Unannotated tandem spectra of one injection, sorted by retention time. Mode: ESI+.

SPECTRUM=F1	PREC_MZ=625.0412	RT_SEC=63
ProductMz Rel. Int.
477.9888  4
540.0064  11
622.0289  100
623.0320  18

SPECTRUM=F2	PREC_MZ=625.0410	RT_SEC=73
ProductMz Rel. Int.
477.9908  4
540.0062  12
622.0288  100
623.0311  20

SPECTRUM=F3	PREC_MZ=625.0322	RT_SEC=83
ProductMz Rel. Int.
477.9899  4
540.0060  11
622.0290  100
623.0323  18

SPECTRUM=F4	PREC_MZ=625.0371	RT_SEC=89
ProductMz Rel. Int.
477.9905  5
540.0060  12
622.0290  100
623.0317  17

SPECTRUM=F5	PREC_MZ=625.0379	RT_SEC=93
ProductMz Rel. Int.
477.9892  5
540.0062  12
622.0286  100
623.0312  19

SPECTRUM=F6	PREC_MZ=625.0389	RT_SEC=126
ProductMz Rel. Int.
477.9901  5
540.0059  14
558.0164  4
622.0287  100
623.0320  19

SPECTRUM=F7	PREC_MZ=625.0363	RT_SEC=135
ProductMz Rel. Int.
540.0067  11
622.0286  100
623.0310  18

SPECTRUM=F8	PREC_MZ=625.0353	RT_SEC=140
ProductMz Rel. Int.
477.9888  5
540.0067  13
558.0165  4
622.0287  100
623.0321  19

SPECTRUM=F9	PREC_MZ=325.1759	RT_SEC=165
ProductMz Rel. Int.
83.0479   2
101.0591  5
124.0636  3
125.0699  4
126.0537  8
163.0873  3
189.1015  2
207.1130  21
208.1125  3
225.1225  30
226.1240  5
307.1642  6
308.1656  1
325.1754  100

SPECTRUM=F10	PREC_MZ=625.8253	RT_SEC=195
ProductMz Rel. Int.
477.9932  4
540.0074  8
541.0090  12
622.0297  34
623.0314  100
624.0333  19

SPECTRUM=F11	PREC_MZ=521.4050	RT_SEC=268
ProductMz Rel. Int.
427.2145  28
445.2224  20
446.2313  4
463.2376  5
519.4164  5
521.4078  100

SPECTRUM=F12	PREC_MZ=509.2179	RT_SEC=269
ProductMz Rel. Int.
411.2510  100
412.2546  28
413.2580  6
429.2612  34
430.2625  11

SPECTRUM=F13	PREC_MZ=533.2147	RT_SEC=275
ProductMz Rel. Int.
142.9377  100
144.9335  4
413.2663  11
414.2684  5
417.2376  18
435.2484  7
533.2143  14

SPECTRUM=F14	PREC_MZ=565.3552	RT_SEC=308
ProductMz Rel. Int.
523.3003  5
565.3582  100

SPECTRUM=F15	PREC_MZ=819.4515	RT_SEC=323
ProductMz Rel. Int.
269.0653  1
299.0737  2
343.0699  1
361.0751  25
362.0785  2
427.7304  1
481.3560  1
819.4520  100

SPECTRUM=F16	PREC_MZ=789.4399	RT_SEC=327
ProductMz Rel. Int.
313.0534  3
331.0638  31
332.0682  3
481.3713  4
789.4412  100

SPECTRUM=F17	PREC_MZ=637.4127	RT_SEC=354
ProductMz Rel. Int.
637.4140  100

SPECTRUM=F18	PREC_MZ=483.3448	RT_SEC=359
ProductMz Rel. Int.
88.0385   4
299.2572  29
300.2624  4
481.3018  4
483.3458  100

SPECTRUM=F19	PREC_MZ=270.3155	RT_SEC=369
ProductMz Rel. Int.
186.2197  26
270.3144  100

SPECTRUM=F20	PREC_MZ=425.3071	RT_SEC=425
ProductMz Rel. Int.
119.0845  7
121.0973  5
147.1125  6
159.1163  11
161.1306  5
175.1098  4
175.1462  5
189.1262  6
189.1661  7
201.1620  4
203.1427  8
217.1576  12
219.1747  5
425.3053  100

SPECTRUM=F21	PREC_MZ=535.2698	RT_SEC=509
ProductMz Rel. Int.
282.2778  8
285.0111  8
435.2535  5
464.2693  5
506.2309  6
507.2750  15
508.2827  6
535.2713  100

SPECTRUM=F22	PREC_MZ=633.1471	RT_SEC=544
ProductMz Rel. Int.
225.0542  3
633.1482  100

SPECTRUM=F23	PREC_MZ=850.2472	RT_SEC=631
ProductMz Rel. Int.
149.0460  12
223.0625  17
266.9968  11
281.0529  16
285.0110  22
299.0612  36
341.0173  17
355.0675  100
356.0692  39
357.0689  14
359.0290  33
371.1045  37
429.0885  20
445.1196  12

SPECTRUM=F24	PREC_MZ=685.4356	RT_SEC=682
ProductMz Rel. Int.
559.5128  1
685.4352  100

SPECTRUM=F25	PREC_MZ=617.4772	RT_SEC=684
ProductMz Rel. Int.
415.9687  5
475.9959  7
477.9889  6
540.0067  15
559.4476  4
559.5169  100
560.5237  46
561.5280  6

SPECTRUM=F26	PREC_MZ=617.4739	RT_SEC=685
ProductMz Rel. Int.
393.9786  6
475.9894  6
477.9785  6
540.0040  19
558.0159  6
559.4365  5
559.5171  100
560.5204  36
561.5312  5

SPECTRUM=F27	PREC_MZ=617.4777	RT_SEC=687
ProductMz Rel. Int.
393.9775  8
413.9683  6
415.9725  8
455.9904  9
475.9938  8
477.9882  12
540.0030  49
558.0176  14
559.5164  100
560.5219  26
561.5223  15
615.5745  12

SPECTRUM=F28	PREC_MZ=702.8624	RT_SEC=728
ProductMz Rel. Int.
90.9751   6
158.9627  20
226.9507  100
227.9533  5
294.9358  6
362.9264  18
430.9127  4

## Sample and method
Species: Mus musculus
MS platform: maXis
This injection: material: fecal pellet; treatment: DREADD stimulation; extract: 50% methanol; latitude and longitude as deposited: 34.15 N, 118.14 W; method: C18 UHPLC maXis positive; time: post-injection day 1; genotype: ChAT-Cre
Data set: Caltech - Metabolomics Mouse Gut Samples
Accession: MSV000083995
